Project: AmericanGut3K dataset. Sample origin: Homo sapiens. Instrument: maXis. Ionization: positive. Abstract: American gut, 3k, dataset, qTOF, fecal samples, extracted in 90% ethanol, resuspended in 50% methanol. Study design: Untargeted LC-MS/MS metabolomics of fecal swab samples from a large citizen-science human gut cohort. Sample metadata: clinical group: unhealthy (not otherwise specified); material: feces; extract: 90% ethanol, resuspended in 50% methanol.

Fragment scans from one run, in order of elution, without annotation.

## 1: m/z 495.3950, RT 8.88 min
<pre>
* 81.076; 8
* 85.102; 5
* 98.986; 100
* 116.996; 10
* 121.013; 4
* 137.013; 6
* 157.126; 4
* 242.278; 5
* 267.173; 32
* 283.265; 4
* 284.184; 4
* 377.323; 5
* 421.151; 5
* 435.361; 32
* 436.361; 10
* 457.348; 10
* 465.369; 4
* 477.307; 5
* 480.076; 4
* 492.494; 5
* 493.324; 6
* 493.547; 7
</pre>

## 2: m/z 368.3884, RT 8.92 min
<pre>
* 87.044; 7
* 111.118; 8
* 123.113; 7
* 144.138; 6
* 153.102; 10
* 155.142; 9
* 173.135; 6
* 199.152; 7
* 285.009; 6
* 288.278; 9
* 349.279; 6
* 366.373; 20
* 368.391; 100
</pre>

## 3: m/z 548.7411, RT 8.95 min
<pre>
* 79.066; 8
* 99.079; 14
* 108.085; 11
* 113.050; 10
* 117.092; 100
* 120.104; 8
* 133.085; 15
* 135.119; 7
* 146.113; 7
* 175.135; 51
* 176.136; 13
* 204.152; 17
* 205.000; 7
* 233.172; 22
* 234.178; 16
* 282.276; 7
* 299.301; 9
* 311.221; 7
* 323.297; 7
* 380.997; 8
* 429.402; 7
* 545.394; 7
</pre>

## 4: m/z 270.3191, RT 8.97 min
<pre>
* 85.064; 7
* 85.102; 6
* 105.072; 5
* 270.317; 100
</pre>

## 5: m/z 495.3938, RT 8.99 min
<pre>
* 85.102; 5
* 87.044; 4
* 98.985; 100
* 116.996; 4
* 171.127; 7
* 187.039; 4
* 243.155; 4
* 255.234; 3
* 267.178; 19
* 268.176; 7
* 283.191; 4
* 297.152; 3
* 327.207; 5
* 420.771; 4
* 435.363; 24
* 436.365; 3
* 437.360; 3
* 457.343; 7
* 493.359; 5
* 493.533; 3
* 495.397; 4
</pre>

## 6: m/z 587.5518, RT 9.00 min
<pre>
* 89.059; 10
* 115.106; 13
* 117.089; 18
* 143.149; 10
* 147.063; 9
* 177.131; 9
* 184.124; 15
* 185.947; 9
* 199.171; 9
* 227.202; 9
* 278.212; 10
* 308.294; 9
* 339.263; 9
* 411.993; 13
* 418.204; 10
* 534.409; 10
* 558.020; 32
* 583.882; 11
* 585.387; 11
* 585.459; 31
* 586.047; 11
* 587.552; 100
</pre>

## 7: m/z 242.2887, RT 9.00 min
<pre>
* 85.103; 11
* 209.100; 4
* 242.285; 100
</pre>

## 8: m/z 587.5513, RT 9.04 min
<pre>
* 85.100; 4
* 87.047; 9
* 99.084; 6
* 115.116; 5
* 116.114; 4
* 124.009; 8
* 145.104; 4
* 175.126; 6
* 179.073; 4
* 197.026; 5
* 201.167; 4
* 213.067; 4
* 233.178; 4
* 255.240; 8
* 267.842; 5
* 325.254; 4
* 330.925; 5
* 406.202; 5
* 435.369; 4
* 585.046; 4
* 585.422; 7
* 587.553; 100
</pre>

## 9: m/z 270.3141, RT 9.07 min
<pre>
* 85.102; 9
* 175.150; 6
* 191.183; 7
* 214.182; 6
* 270.317; 100
</pre>

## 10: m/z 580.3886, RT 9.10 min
<pre>
* 98.987; 6
* 117.094; 9
* 133.083; 6
* 135.115; 7
* 227.202; 20
* 228.210; 7
* 233.183; 15
* 244.167; 8
* 255.232; 20
* 257.031; 8
* 273.184; 6
* 282.242; 7
* 282.281; 18
* 283.284; 14
* 291.217; 7
* 303.720; 6
* 310.310; 15
* 515.967; 6
* 563.548; 12
* 577.387; 17
* 577.916; 15
* 580.389; 100
</pre>

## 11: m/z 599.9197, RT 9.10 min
<pre>
* 81.032; 15
* 87.046; 47
* 98.984; 23
* 99.110; 17
* 109.103; 30
* 147.076; 21
* 177.117; 16
* 200.125; 15
* 203.126; 19
* 213.008; 22
* 227.205; 66
* 255.237; 100
* 256.242; 42
* 282.215; 20
* 283.260; 16
* 374.258; 19
* 427.230; 18
* 489.053; 18
* 500.356; 16
* 539.271; 20
* 598.235; 18
* 599.926; 49
</pre>

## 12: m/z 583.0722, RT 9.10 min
<pre>
* 81.032; 31
* 115.072; 10
* 117.092; 11
* 186.123; 11
* 227.198; 36
* 244.164; 19
* 255.236; 18
* 282.282; 14
* 311.211; 10
* 311.316; 11
* 326.257; 11
* 397.277; 10
* 478.991; 13
* 558.017; 14
* 564.551; 13
* 574.923; 15
* 580.386; 100
* 580.499; 11
* 580.557; 14
* 580.888; 48
* 581.401; 50
* 581.561; 10
</pre>

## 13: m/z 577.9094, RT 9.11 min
<pre>
* 99.082; 24
* 117.091; 96
* 157.099; 20
* 157.125; 26
* 175.130; 100
* 176.141; 24
* 186.122; 98
* 195.803; 20
* 211.211; 25
* 219.176; 19
* 227.205; 26
* 233.176; 70
* 255.233; 50
* 256.238; 18
* 281.267; 32
* 282.278; 33
* 297.227; 21
* 340.255; 18
* 389.254; 21
* 429.282; 18
* 575.398; 28
* 576.374; 48
</pre>

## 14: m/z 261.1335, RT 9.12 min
<pre>
* 157.124; 5
* 231.030; 8
* 261.131; 100
</pre>

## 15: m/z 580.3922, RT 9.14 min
<pre>
* 81.031; 8
* 117.093; 25
* 157.105; 6
* 175.131; 10
* 186.122; 11
* 206.140; 6
* 227.203; 11
* 243.086; 6
* 244.082; 6
* 255.233; 18
* 256.241; 7
* 265.168; 8
* 283.259; 7
* 296.264; 6
* 299.306; 7
* 301.193; 6
* 429.288; 7
* 547.676; 7
* 559.354; 7
* 577.389; 15
* 578.402; 10
* 580.390; 100
</pre>

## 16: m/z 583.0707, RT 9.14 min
<pre>
* 81.034; 9
* 117.093; 19
* 175.147; 7
* 193.126; 10
* 204.158; 8
* 215.146; 7
* 244.160; 8
* 280.270; 11
* 284.273; 7
* 291.223; 8
* 302.213; 8
* 311.292; 15
* 327.336; 8
* 359.206; 7
* 371.238; 10
* 580.256; 9
* 580.391; 100
* 580.611; 7
* 580.891; 59
* 581.292; 8
* 581.396; 29
* 581.549; 11
</pre>

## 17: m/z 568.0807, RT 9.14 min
<pre>
* 117.090; 6
* 175.135; 4
* 281.297; 14
* 282.280; 89
* 283.285; 19
* 284.291; 4
* 299.307; 16
* 309.327; 16
* 310.311; 100
* 311.317; 22
* 312.324; 3
* 327.337; 15
* 328.342; 4
* 565.568; 51
* 566.572; 32
</pre>

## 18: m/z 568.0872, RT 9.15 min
<pre>
* 117.092; 8
* 175.132; 5
* 227.199; 3
* 233.176; 5
* 281.295; 15
* 282.281; 100
* 283.283; 18
* 299.306; 17
* 309.330; 13
* 310.312; 94
* 311.314; 31
* 312.317; 4
* 327.337; 21
* 565.567; 87
* 566.571; 33
</pre>

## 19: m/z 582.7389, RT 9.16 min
<pre>
* 81.022; 7
* 87.049; 7
* 97.070; 7
* 101.100; 9
* 117.090; 33
* 144.077; 7
* 165.128; 9
* 186.125; 19
* 215.147; 8
* 219.212; 9
* 227.811; 9
* 282.283; 17
* 291.226; 8
* 302.210; 9
* 303.195; 10
* 310.316; 14
* 311.317; 12
* 331.739; 10
* 417.234; 7
* 544.225; 8
* 580.387; 100
* 580.905; 23
</pre>

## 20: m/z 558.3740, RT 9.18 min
<pre>
* 87.046; 12
* 97.101; 12
* 109.106; 9
* 117.095; 28
* 124.088; 93
* 145.084; 9
* 199.176; 12
* 203.127; 15
* 227.183; 8
* 277.099; 8
* 285.016; 8
* 318.255; 9
* 355.195; 9
* 357.297; 12
* 403.366; 11
* 414.250; 10
* 439.299; 9
* 504.333; 8
* 515.304; 11
* 541.380; 9
* 556.372; 12
* 558.369; 100
</pre>

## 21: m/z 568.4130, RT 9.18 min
<pre>
* 117.092; 9
* 175.132; 6
* 281.297; 18
* 282.281; 94
* 283.286; 25
* 299.306; 15
* 300.313; 5
* 309.327; 14
* 310.252; 4
* 310.311; 100
* 311.311; 16
* 312.316; 4
* 327.337; 20
* 328.340; 6
* 565.566; 94
* 566.571; 48
</pre>

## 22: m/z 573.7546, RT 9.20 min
<pre>
* 81.031; 13
* 81.069; 8
* 87.047; 21
* 116.087; 12
* 117.093; 100
* 175.134; 37
* 186.095; 9
* 186.127; 17
* 204.152; 8
* 215.147; 22
* 224.975; 9
* 227.203; 19
* 233.174; 17
* 273.175; 8
* 291.217; 16
* 302.708; 9
* 313.192; 8
* 389.251; 15
* 505.339; 9
* 529.293; 9
* 553.399; 9
* 571.415; 13
</pre>

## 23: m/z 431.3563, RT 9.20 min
<pre>
* 98.985; 100
* 116.995; 10
* 151.077; 7
* 167.068; 4
* 178.119; 3
* 207.102; 4
* 387.191; 3
* 429.284; 8
* 431.352; 14
</pre>

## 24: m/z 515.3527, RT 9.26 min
<pre>
* 98.106; 7
* 98.986; 18
* 147.120; 7
* 185.077; 5
* 207.085; 6
* 256.261; 7
* 283.127; 10
* 283.254; 12
* 293.062; 5
* 311.292; 5
* 373.323; 7
* 411.266; 8
* 414.807; 6
* 435.335; 7
* 453.051; 7
* 472.356; 7
* 495.450; 7
* 512.510; 30
* 515.359; 100
</pre>

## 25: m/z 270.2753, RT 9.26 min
<pre>
* 130.123; 100
* 184.041; 56
* 230.146; 64
* 254.208; 100
</pre>

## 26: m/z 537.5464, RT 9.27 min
<pre>
* 87.046; 15
* 101.074; 10
* 123.118; 13
* 133.086; 9
* 198.887; 7
* 198.908; 20
* 223.202; 7
* 224.063; 8
* 228.246; 8
* 281.266; 8
* 281.302; 12
* 282.280; 100
* 283.284; 8
* 299.305; 20
* 302.305; 7
* 305.074; 8
* 311.299; 7
* 319.234; 7
* 357.066; 9
* 371.102; 8
* 500.269; 7
* 537.539; 29
</pre>

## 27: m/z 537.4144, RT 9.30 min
<pre>
* 87.045; 21
* 100.074; 14
* 111.123; 13
* 135.103; 10
* 176.148; 14
* 198.911; 19
* 221.136; 16
* 256.262; 12
* 282.279; 100
* 283.282; 40
* 284.297; 11
* 285.277; 9
* 297.255; 10
* 299.316; 41
* 371.113; 13
* 388.721; 13
* 401.216; 11
* 407.163; 9
* 421.230; 11
* 514.385; 10
* 535.341; 15
* 537.416; 58
</pre>

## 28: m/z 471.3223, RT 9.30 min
<pre>
* 154.087; 7
* 323.187; 4
* 423.316; 6
* 431.398; 5
* 453.359; 4
* 468.271; 5
* 468.363; 4
* 469.202; 4
* 469.308; 9
* 469.420; 8
* 471.326; 100
</pre>

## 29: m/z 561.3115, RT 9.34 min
<pre>
* 124.086; 31
* 125.089; 7
* 130.063; 7
* 175.133; 8
* 225.748; 8
* 282.281; 52
* 283.283; 12
* 299.311; 18
* 310.310; 82
* 312.319; 7
* 320.264; 7
* 327.339; 13
* 342.186; 7
* 397.009; 10
* 515.325; 14
* 515.481; 7
* 516.335; 15
* 559.098; 10
* 559.139; 7
* 559.245; 8
* 559.382; 100
* 559.532; 10
</pre>

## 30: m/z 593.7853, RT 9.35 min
<pre>
* 81.032; 12
* 87.046; 22
* 97.102; 9
* 108.090; 11
* 115.064; 10
* 115.075; 11
* 117.092; 100
* 145.088; 10
* 175.128; 20
* 186.126; 46
* 204.154; 15
* 225.116; 13
* 233.176; 43
* 234.180; 19
* 279.200; 15
* 302.210; 10
* 308.299; 12
* 310.312; 41
* 322.735; 11
* 328.339; 10
* 389.254; 24
* 487.321; 10
</pre>

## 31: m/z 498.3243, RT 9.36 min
<pre>
* 85.100; 8
* 87.047; 22
* 98.985; 100
* 100.992; 9
* 105.061; 11
* 172.008; 7
* 225.043; 11
* 257.247; 8
* 261.163; 6
* 267.171; 10
* 268.175; 6
* 319.788; 7
* 323.248; 6
* 391.159; 7
* 435.364; 14
* 457.341; 24
* 458.349; 6
* 467.848; 10
* 475.399; 7
* 478.491; 6
* 495.569; 18
* 496.575; 9
</pre>

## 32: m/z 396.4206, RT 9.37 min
<pre>
* 147.118; 15
* 165.161; 9
* 241.072; 6
* 257.228; 5
* 320.373; 9
* 336.282; 5
* 349.263; 7
* 377.196; 9
* 377.355; 8
* 379.319; 6
* 394.340; 5
* 396.423; 100
</pre>

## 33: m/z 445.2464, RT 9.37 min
<pre>
* 101.062; 8
* 107.082; 8
* 117.096; 6
* 205.194; 10
* 217.086; 8
* 255.243; 13
* 268.982; 6
* 275.089; 10
* 282.062; 7
* 313.194; 5
* 341.186; 16
* 399.246; 13
* 414.040; 9
* 443.271; 15
* 443.300; 33
* 443.333; 55
* 445.244; 100
</pre>

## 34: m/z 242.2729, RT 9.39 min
<pre>
* 85.102; 100
* 115.065; 19
* 173.106; 25
* 200.213; 41
</pre>

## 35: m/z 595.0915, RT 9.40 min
<pre>
* 81.030; 15
* 87.047; 11
* 101.096; 9
* 115.075; 12
* 117.092; 100
* 137.134; 9
* 166.130; 11
* 175.136; 38
* 186.123; 16
* 230.008; 9
* 231.141; 9
* 233.176; 38
* 243.186; 9
* 262.201; 10
* 272.180; 10
* 310.310; 52
* 378.348; 12
* 389.263; 9
* 445.360; 12
* 545.375; 14
* 592.336; 9
* 593.582; 19
</pre>

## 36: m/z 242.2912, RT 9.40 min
<pre>
* 85.101; 100
* 113.062; 30
</pre>

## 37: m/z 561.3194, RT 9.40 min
<pre>
* 81.031; 7
* 93.073; 8
* 111.122; 9
* 121.042; 7
* 124.089; 46
* 125.087; 11
* 168.075; 8
* 227.201; 8
* 282.280; 68
* 283.295; 9
* 286.275; 7
* 310.313; 72
* 382.983; 10
* 493.239; 8
* 493.964; 7
* 504.493; 10
* 513.438; 8
* 515.322; 19
* 542.502; 8
* 557.365; 7
* 559.382; 100
* 559.522; 13
</pre>

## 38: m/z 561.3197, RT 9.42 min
<pre>
* 123.082; 8
* 124.088; 52
* 126.090; 10
* 128.078; 11
* 149.131; 10
* 173.117; 9
* 222.145; 12
* 227.199; 8
* 256.236; 11
* 261.255; 8
* 281.292; 8
* 282.279; 46
* 309.330; 10
* 310.313; 37
* 415.237; 9
* 444.275; 13
* 515.317; 31
* 517.342; 13
* 558.380; 10
* 559.383; 100
* 559.467; 17
* 561.324; 78
</pre>

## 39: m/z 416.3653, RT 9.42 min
<pre>
* 119.087; 24
* 123.076; 6
* 145.101; 9
* 150.066; 18
* 151.076; 74
* 152.063; 7
* 152.082; 19
* 161.080; 7
* 164.081; 9
* 175.110; 9
* 201.130; 8
* 205.128; 8
* 229.198; 9
* 252.161; 7
* 270.055; 11
* 282.144; 8
* 304.238; 6
* 320.219; 7
* 324.029; 7
* 413.276; 7
* 414.297; 26
* 416.366; 100
</pre>

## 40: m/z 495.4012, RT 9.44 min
<pre>
* 87.041; 9
* 98.986; 100
* 116.996; 10
* 119.002; 5
* 142.136; 9
* 149.137; 6
* 153.004; 6
* 160.067; 5
* 242.282; 4
* 267.176; 21
* 268.178; 6
* 268.268; 5
* 303.102; 6
* 348.018; 4
* 435.368; 33
* 436.363; 7
* 437.197; 5
* 457.346; 21
* 478.467; 6
* 493.230; 14
* 493.535; 9
* 493.572; 6
</pre>

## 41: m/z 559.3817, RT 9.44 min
<pre>
* 87.046; 28
* 88.051; 8
* 89.061; 11
* 121.103; 9
* 124.088; 55
* 165.093; 7
* 249.044; 7
* 282.280; 6
* 284.300; 12
* 291.225; 9
* 299.167; 10
* 319.137; 7
* 326.309; 9
* 385.289; 7
* 487.310; 7
* 515.317; 7
* 516.322; 8
* 556.520; 15
* 557.362; 9
* 557.443; 6
* 557.536; 8
* 559.381; 100
</pre>

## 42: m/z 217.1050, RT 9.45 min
<pre>
* 147.083; 7
* 156.178; 11
* 202.115; 7
* 203.128; 5
* 215.199; 5
* 217.104; 100
</pre>

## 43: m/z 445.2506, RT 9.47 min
<pre>
* 83.087; 9
* 119.085; 9
* 139.078; 9
* 205.087; 7
* 232.165; 8
* 237.068; 7
* 256.213; 13
* 285.135; 11
* 359.028; 16
* 383.274; 7
* 399.229; 20
* 399.250; 22
* 413.070; 10
* 426.301; 9
* 429.120; 15
* 443.219; 9
* 443.334; 100
</pre>

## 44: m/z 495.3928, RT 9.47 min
<pre>
* 87.047; 11
* 98.985; 100
* 155.003; 5
* 250.021; 4
* 267.170; 26
* 269.176; 4
* 283.189; 5
* 291.218; 4
* 309.814; 4
* 355.334; 5
* 399.803; 6
* 435.357; 24
* 436.363; 13
* 437.783; 6
* 439.367; 4
* 457.351; 8
* 479.393; 6
* 491.673; 3
* 492.507; 5
* 492.545; 6
* 493.190; 6
* 493.223; 7
</pre>

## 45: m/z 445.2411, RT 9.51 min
<pre>
* 157.022; 3
* 165.073; 4
* 192.005; 6
* 203.179; 6
* 234.786; 6
* 239.996; 6
* 275.211; 4
* 275.878; 4
* 283.272; 6
* 307.194; 5
* 398.255; 3
* 399.227; 7
* 413.317; 4
* 424.117; 5
* 443.290; 8
* 443.336; 44
* 445.242; 100
</pre>

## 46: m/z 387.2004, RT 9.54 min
<pre>
* 79.083; 6
* 125.064; 4
* 129.100; 4
* 158.041; 3
* 248.248; 5
* 251.200; 4
* 264.193; 3
* 283.159; 3
* 311.189; 3
* 339.339; 5
* 341.172; 5
* 347.318; 4
* 371.226; 6
* 385.257; 39
* 385.454; 5
* 387.202; 100
</pre>

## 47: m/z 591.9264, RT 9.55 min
<pre>
* 117.092; 20
* 118.096; 18
* 227.205; 22
* 233.179; 32
* 265.254; 17
* 267.155; 15
* 283.265; 38
* 309.320; 19
* 310.312; 100
* 327.332; 17
* 334.739; 15
* 339.226; 15
* 339.342; 16
* 465.349; 19
* 491.832; 17
* 583.415; 17
* 588.552; 20
* 588.897; 15
* 589.358; 33
* 589.545; 21
* 590.366; 20
* 591.935; 36
</pre>

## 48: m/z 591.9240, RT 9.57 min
<pre>
* 87.034; 26
* 227.208; 69
* 255.238; 47
* 256.235; 27
* 261.189; 31
* 283.265; 73
* 309.317; 31
* 310.313; 100
* 315.181; 27
* 350.247; 40
* 366.265; 50
* 421.245; 30
* 479.326; 23
* 543.347; 22
* 551.223; 24
* 588.552; 53
* 588.879; 27
* 589.383; 94
* 589.556; 22
* 589.710; 35
* 590.365; 54
* 591.928; 51
</pre>

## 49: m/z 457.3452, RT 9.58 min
<pre>
* 135.114; 7
* 146.022; 5
* 169.923; 6
* 190.908; 10
* 210.916; 4
* 289.145; 9
* 322.154; 5
* 411.274; 5
* 412.276; 5
* 415.023; 5
* 455.342; 5
* 457.340; 100
</pre>

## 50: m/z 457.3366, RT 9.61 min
<pre>
* 80.949; 7
* 178.109; 6
* 187.039; 8
* 192.049; 8
* 263.232; 10
* 272.314; 8
* 297.334; 7
* 336.217; 5
* 351.062; 9
* 354.240; 6
* 393.024; 10
* 397.183; 7
* 399.377; 10
* 453.119; 9
* 454.445; 5
* 455.340; 9
* 457.342; 100
</pre>

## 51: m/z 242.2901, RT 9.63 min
<pre>
* 85.103; 100
* 109.100; 36
* 224.162; 34
</pre>

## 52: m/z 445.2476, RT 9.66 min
<pre>
* 165.075; 6
* 183.073; 3
* 193.094; 6
* 201.052; 4
* 207.208; 3
* 223.063; 5
* 226.062; 4
* 299.155; 3
* 337.213; 6
* 399.239; 5
* 400.233; 5
* 401.254; 3
* 402.882; 3
* 439.529; 3
* 441.929; 3
* 443.294; 11
* 443.331; 25
* 445.244; 100
</pre>

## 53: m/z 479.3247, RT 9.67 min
<pre>
* 85.103; 5
* 98.985; 100
* 116.996; 8
* 155.182; 8
* 190.119; 4
* 214.253; 4
* 228.226; 6
* 242.286; 4
* 267.173; 21
* 268.187; 7
* 283.263; 4
* 311.306; 4
* 357.190; 4
* 409.199; 6
* 434.051; 4
* 435.348; 9
* 435.372; 12
* 436.361; 13
* 460.283; 4
* 476.316; 4
* 477.031; 5
* 479.328; 85
</pre>

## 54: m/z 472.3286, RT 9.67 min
<pre>
* 98.987; 61
* 115.076; 18
* 124.087; 11
* 139.157; 16
* 243.210; 13
* 327.094; 11
* 425.284; 15
* 435.359; 13
* 469.364; 11
* 469.389; 12
* 472.331; 100
</pre>

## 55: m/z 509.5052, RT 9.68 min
<pre>
* 87.047; 9
* 132.102; 9
* 226.216; 15
* 243.243; 11
* 253.273; 15
* 254.246; 68
* 255.252; 23
* 271.271; 15
* 272.268; 11
* 281.290; 21
* 282.278; 64
* 283.196; 12
* 283.274; 27
* 299.312; 19
* 300.315; 16
* 310.314; 16
* 365.189; 9
* 454.921; 14
* 465.379; 12
* 506.330; 9
* 507.334; 28
* 509.510; 100
</pre>

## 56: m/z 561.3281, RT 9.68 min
<pre>
* 87.042; 4
* 89.057; 5
* 111.122; 6
* 123.096; 6
* 124.088; 33
* 128.070; 5
* 139.148; 5
* 175.128; 4
* 268.179; 5
* 281.291; 4
* 282.280; 8
* 310.314; 14
* 327.336; 4
* 415.224; 5
* 458.254; 5
* 505.288; 6
* 515.315; 18
* 559.064; 5
* 559.320; 10
* 559.385; 100
* 559.521; 17
* 561.327; 53
</pre>

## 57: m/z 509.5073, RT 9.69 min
<pre>
* 85.103; 4
* 99.081; 10
* 157.126; 9
* 253.216; 5
* 253.267; 5
* 254.246; 68
* 255.187; 5
* 255.251; 16
* 271.274; 21
* 272.293; 7
* 281.297; 24
* 282.278; 43
* 283.277; 7
* 284.279; 6
* 299.311; 14
* 310.307; 10
* 311.312; 13
* 342.969; 5
* 493.416; 5
* 507.304; 7
* 507.337; 18
* 509.507; 100
</pre>

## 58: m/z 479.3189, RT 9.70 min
<pre>
* 85.101; 4
* 89.062; 4
* 98.986; 100
* 100.991; 4
* 124.942; 7
* 138.008; 4
* 142.944; 6
* 145.086; 4
* 155.070; 5
* 177.112; 5
* 254.112; 4
* 267.122; 5
* 267.168; 4
* 268.173; 7
* 341.259; 4
* 435.326; 4
* 435.367; 4
* 436.361; 7
* 476.327; 5
* 476.404; 5
* 476.883; 4
* 479.324; 78
</pre>

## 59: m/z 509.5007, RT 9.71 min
<pre>
* 83.027; 8
* 99.043; 7
* 113.134; 11
* 157.123; 20
* 190.134; 7
* 226.202; 9
* 254.246; 32
* 255.246; 14
* 271.275; 11
* 282.279; 39
* 283.290; 11
* 299.310; 16
* 310.312; 7
* 360.314; 7
* 449.213; 6
* 465.243; 7
* 466.375; 8
* 493.364; 7
* 506.348; 8
* 507.217; 6
* 507.333; 20
* 509.507; 100
</pre>

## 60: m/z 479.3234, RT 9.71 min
<pre>
* 80.975; 3
* 98.984; 57
* 117.001; 5
* 124.940; 8
* 228.227; 3
* 242.284; 3
* 256.264; 3
* 267.169; 11
* 268.178; 3
* 277.806; 3
* 311.138; 6
* 311.297; 3
* 313.104; 4
* 321.141; 3
* 322.319; 3
* 430.398; 4
* 431.682; 4
* 435.364; 5
* 436.335; 3
* 437.361; 3
* 476.406; 4
* 479.325; 100
</pre>

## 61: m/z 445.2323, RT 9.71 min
<pre>
* 125.062; 11
* 159.014; 22
* 186.238; 10
* 301.837; 10
* 341.193; 9
* 342.826; 14
* 367.284; 9
* 373.231; 11
* 399.245; 35
* 400.230; 12
* 419.201; 9
* 443.341; 100
</pre>

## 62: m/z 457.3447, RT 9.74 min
<pre>
* 85.029; 5
* 109.103; 7
* 118.129; 10
* 149.060; 5
* 156.077; 4
* 275.202; 3
* 279.142; 7
* 343.333; 4
* 419.106; 5
* 454.517; 4
* 455.332; 19
* 457.340; 100
</pre>

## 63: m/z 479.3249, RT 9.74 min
<pre>
* 98.985; 61
* 100.992; 4
* 109.107; 7
* 219.137; 3
* 227.201; 9
* 266.754; 4
* 267.173; 7
* 268.183; 5
* 270.328; 6
* 280.039; 4
* 311.140; 18
* 351.213; 4
* 387.206; 4
* 399.986; 5
* 421.222; 4
* 435.367; 4
* 436.366; 13
* 437.381; 8
* 459.292; 5
* 477.179; 4
* 479.329; 100
</pre>
